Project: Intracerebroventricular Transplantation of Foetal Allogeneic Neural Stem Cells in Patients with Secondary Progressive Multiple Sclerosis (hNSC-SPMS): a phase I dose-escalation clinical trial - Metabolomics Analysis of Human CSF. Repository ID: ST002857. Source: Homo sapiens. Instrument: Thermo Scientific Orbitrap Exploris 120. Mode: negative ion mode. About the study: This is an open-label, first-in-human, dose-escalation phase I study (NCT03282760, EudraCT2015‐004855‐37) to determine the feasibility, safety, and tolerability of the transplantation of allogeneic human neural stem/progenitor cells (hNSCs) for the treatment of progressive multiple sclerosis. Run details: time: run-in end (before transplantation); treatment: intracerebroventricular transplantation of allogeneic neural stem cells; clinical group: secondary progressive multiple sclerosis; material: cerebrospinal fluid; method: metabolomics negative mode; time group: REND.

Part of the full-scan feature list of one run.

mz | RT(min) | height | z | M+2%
587.3392 | 2.19 | 1.7e5 | - | -
687.1500 | 2.19 | 1.6e5 | - | -
421.2626 | 2.19 | 1.4e5 | - | -
150.9889 | 2.19 | 1.3e5 | - | -
301.0411 | 2.19 | 1.1e5 | - | -
406.3074 | 2.19 | 9.5e4 | - | -
444.1426 | 2.19 | 8.6e4 | - | -
581.0497 | 2.19 | 1.1e6 | - | -
335.0033 | 2.19 | 6.5e5 | - | -
587.2206 | 2.19 | 5.2e5 | - | -
357.0679 | 2.19 | 4.3e5 | - | -
282.9948 | 2.19 | 3.9e5 | - | -
303.0202 | 2.19 | 3.4e5 | - | -
136.8631 | 2.19 | 2.9e5 | - | -
521.0825 | 2.19 | 2.7e5 | - | -
381.1954 | 2.19 | 2.7e5 | - | -
674.0977 | 2.19 | 2.4e5 | - | -
605.2309 | 2.19 | 2.2e5 | - | -
746.1187 | 2.19 | 2.2e5 | - | -
369.3010 | 2.19 | 1.9e5 | - | -
686.1513 | 2.19 | 1.9e5 | - | -
747.1166 | 2.19 | 1.7e5 | - | -
358.0130 | 2.19 | 1.6e5 | - | -
391.1252 | 2.19 | 1.6e5 | - | -
421.2993 | 2.19 | 1.2e5 | - | -
439.1831 | 2.19 | 7.0e4 | - | -
255.1967 | 2.19 | 3.4e5 | - | -
745.1183 | 2.19 | 2.8e5 | - | -
685.1515 | 2.19 | 2.3e5 | - | -
744.1398 | 2.19 | 2.3e5 | - | -
119.0350 | 2.19 | 1.3e5 | - | -
822.1166 | 2.19 | 1.3e5 | - | -
509.0644 | 2.20 | 1.1e6 | - | -
495.0489 | 2.20 | 7.9e5 | 1 | -
353.1997 | 2.20 | 5.1e5 | - | -
352.2017 | 2.20 | 4.4e5 | - | -
409.1359 | 2.20 | 3.4e5 | - | -
277.1809 | 2.20 | 3.0e5 | - | -
335.1350 | 2.20 | 2.5e5 | - | -
419.2833 | 2.20 | 2.3e5 | - | -
469.2924 | 2.20 | 1.3e5 | - | -
403.3248 | 2.20 | 4.1e5 | - | -
405.3042 | 2.20 | 2.9e5 | - | -
253.1809 | 2.20 | 2.8e5 | - | -
334.1369 | 2.20 | 2.4e5 | - | -
115.0037 | 2.20 | 9.1e4 | - | -
161.0459 | 2.21 | 9.0e5 | - | -
315.0215 | 2.21 | 3.7e5 | - | -
451.0769 | 2.21 | 2.4e5 | - | -
377.0757 | 2.21 | 2.0e5 | - | -
391.0910 | 2.21 | 1.9e5 | - | -
245.8450 | 2.21 | 1.2e5 | - | -
153.8686 | 2.21 | 1.0e5 | - | -
431.3378 | 2.21 | 1.0e6 | 1 | -
313.2384 | 2.21 | 7.8e5 | 1 | -
449.2944 | 2.21 | 7.3e5 | - | -
403.2886 | 2.21 | 7.0e5 | - | -
194.0823 | 2.21 | 5.2e5 | - | -
768.5313 | 2.21 | 1.5e5 | - | -
115.0401 | 2.21 | 1.4e5 | - | -
503.1627 | 2.21 | 1.4e5 | - | -
455.2674 | 2.21 | 1.3e5 | - | -
527.2534 | 2.21 | 1.2e5 | - | -
100.9336 | 2.21 | 9.7e4 | - | -
876.5064 | 2.21 | 9.0e4 | - | -
645.1305 | 2.21 | 8.7e4 | - | -
255.2330 | 2.22 | 1.2e6 | 1 | -
411.1696 | 2.22 | 1.1e6 | 1 | -
327.2178 | 2.22 | 9.4e5 | 1 | -
417.3406 | 2.22 | 8.5e5 | 1 | -
407.2654 | 2.22 | 8.3e5 | - | -
283.2643 | 2.22 | 7.3e5 | - | -
655.1593 | 2.22 | 4.1e5 | 1 | 45
465.3073 | 2.22 | 3.6e5 | - | -
421.3090 | 2.22 | 3.3e5 | - | -
136.8630 | 2.22 | 2.3e5 | - | -
281.2486 | 2.22 | 1.9e5 | - | -
161.9136 | 2.22 | 1.6e5 | - | -
469.1029 | 2.22 | 1.5e5 | - | -
821.5664 | 2.22 | 1.4e5 | - | -
169.8338 | 2.22 | 1.2e5 | - | -
817.5790 | 2.22 | 1.1e5 | - | -
795.5506 | 2.22 | 1.0e5 | - | -
185.1183 | 2.22 | 1.0e5 | - | -
236.0964 | 2.22 | 9.6e4 | - | -
312.1720 | 2.22 | 8.9e4 | - | -
611.3291 | 2.22 | 7.2e4 | - | -
313.0965 | 2.22 | 8.9e5 | - | -
311.0629 | 2.22 | 6.3e5 | - | -
473.3849 | 2.22 | 5.0e5 | 1 | -
669.1750 | 2.22 | 4.2e5 | 1 | -
269.2122 | 2.22 | 2.7e5 | - | -
617.4820 | 2.22 | 2.5e5 | - | -
535.4028 | 2.22 | 2.1e5 | - | -
427.1821 | 2.22 | 1.9e5 | - | -
892.6073 | 2.22 | 1.8e5 | - | -
284.9744 | 2.22 | 1.7e5 | - | -
953.1223 | 2.22 | 1.5e5 | - | -
701.5940 | 2.22 | 1.5e5 | - | -
940.1614 | 2.22 | 1.5e5 | 1 | -
828.5754 | 2.22 | 1.2e5 | - | -
348.2032 | 2.22 | 1.2e5 | - | -
271.2278 | 2.22 | 1.2e5 | - | -
594.3757 | 2.22 | 9.9e4 | - | -
187.0976 | 2.22 | 9.9e4 | - | -
303.0026 | 2.22 | 7.6e4 | - | -
431.0327 | 2.23 | 1.4e6 | - | -
449.0433 | 2.23 | 1.2e6 | - | -
391.0195 | 2.23 | 8.7e5 | - | -
283.1551 | 2.23 | 8.0e5 | - | -
517.0461 | 2.23 | 7.4e5 | 1 | 48
241.1810 | 2.23 | 5.4e5 | - | -
463.0591 | 2.23 | 5.0e5 | - | -
451.0399 | 2.23 | 3.5e5 | - | -
433.0293 | 2.23 | 3.3e5 | - | -
417.2680 | 2.23 | 2.6e5 | - | -
527.0750 | 2.23 | 2.4e5 | - | -
279.1965 | 2.23 | 2.3e5 | - | -
377.0038 | 2.23 | 2.1e5 | - | -
385.2597 | 2.23 | 2.0e5 | - | -
509.2611 | 2.23 | 1.8e5 | - | -
611.4020 | 2.23 | 1.6e5 | 1 | -
544.0651 | 2.23 | 1.6e5 | - | -
447.2962 | 2.23 | 1.1e5 | - | -
163.0401 | 2.23 | 9.9e4 | - | -
155.8656 | 2.23 | 9.0e4 | - | -
306.1967 | 2.23 | 7.7e5 | 1 | 19
361.2781 | 2.23 | 2.1e5 | - | -
155.0017 | 2.23 | 1.9e5 | - | -
343.2492 | 2.23 | 1.4e5 | - | -
227.0044 | 2.23 | 1.1e5 | - | -
253.1445 | 2.23 | 9.0e4 | - | -
898.1529 | 2.23 | 7.8e4 | - | -
563.2486 | 2.23 | 7.6e4 | - | -
375.0421 | 2.23 | 1.2e6 | - | -
240.0228 | 2.23 | 1.1e6 | - | -
225.0077 | 2.23 | 1.1e6 | - | -
311.2228 | 2.23 | 9.3e5 | 1 | -
405.2857 | 2.23 | 7.5e5 | 1 | -
225.1496 | 2.23 | 6.0e5 | - | -
391.2703 | 2.23 | 3.5e5 | - | -
241.2173 | 2.23 | 1.8e5 | - | -
671.1733 | 2.23 | 1.7e5 | - | -
226.0072 | 2.23 | 1.5e5 | - | -
413.1662 | 2.23 | 1.0e5 | - | -
653.3581 | 2.23 | 8.3e4 | - | -
435.0820 | 2.24 | 1.2e6 | - | -
428.8737 | 2.24 | 5.2e5 | - | -
390.0756 | 2.24 | 3.9e5 | - | -
381.2412 | 2.24 | 1.4e5 | - | -
137.8919 | 2.24 | 1.1e5 | - | -
403.2517 | 2.24 | 9.0e4 | - | -
392.3094 | 2.24 | 6.0e5 | - | -
127.0401 | 2.24 | 2.8e5 | - | -
329.2884 | 2.24 | 2.5e5 | - | -
65.0145 | 2.24 | 2.5e5 | - | -
510.3645 | 2.24 | 2.2e5 | - | -
939.1616 | 2.24 | 1.9e5 | - | -
821.1161 | 2.24 | 1.8e5 | - | -
404.2920 | 2.24 | 1.4e5 | - | -
579.3572 | 2.24 | 1.4e5 | - | -
955.1208 | 2.24 | 1.2e5 | - | -
381.0294 | 2.24 | 1.0e5 | - | -
534.4094 | 2.25 | 1.2e6 | 1 | -
893.1559 | 2.25 | 1.1e6 | 1 | 64
243.1966 | 2.25 | 7.4e5 | - | -
183.1391 | 2.25 | 6.4e5 | - | -
449.0608 | 2.25 | 5.4e5 | - | -
451.0227 | 2.25 | 4.1e5 | - | -
803.1056 | 2.25 | 3.8e5 | 1 | 76
593.3730 | 2.25 | 2.7e5 | - | -
403.2703 | 2.25 | 2.3e5 | - | -
248.0798 | 2.25 | 1.7e5 | - | -
512.3613 | 2.25 | 1.7e5 | - | -
528.0704 | 2.25 | 3.7e5 | - | -
302.9850 | 2.25 | 3.6e5 | - | -
125.8997 | 2.25 | 2.8e5 | - | -
173.0252 | 2.26 | 1.3e6 | - | -
74.9901 | 2.26 | 8.7e5 | - | -
379.2159 | 2.26 | 7.8e5 | - | -
342.1776 | 2.26 | 2.7e5 | - | -
361.0811 | 2.26 | 8.1e5 | - | -
485.0200 | 2.26 | 6.4e5 | - | -
575.0699 | 2.26 | 3.7e5 | - | -
932.1302 | 2.26 | 3.1e5 | - | -
433.0300 | 2.27 | 4.8e5 | - | -
103.0401 | 2.27 | 3.1e5 | - | -
409.1361 | 2.27 | 2.9e5 | - | -
536.3811 | 2.27 | 2.6e5 | - | -
253.1421 | 2.27 | 7.9e5 | - | -
118.9327 | 2.27 | 5.1e5 | - | -
277.1844 | 2.27 | 2.2e5 | - | -
141.0169 | 2.28 | 1.3e6 | - | -
366.2224 | 2.28 | 1.2e6 | - | -
136.8632 | 2.28 | 7.2e5 | - | -
377.2903 | 2.28 | 5.4e5 | - | -
367.1609 | 2.28 | 2.8e5 | - | -
275.0364 | 2.28 | 2.7e5 | - | -
527.0207 | 2.28 | 2.3e5 | - | -
284.2676 | 2.28 | 2.1e5 | - | -
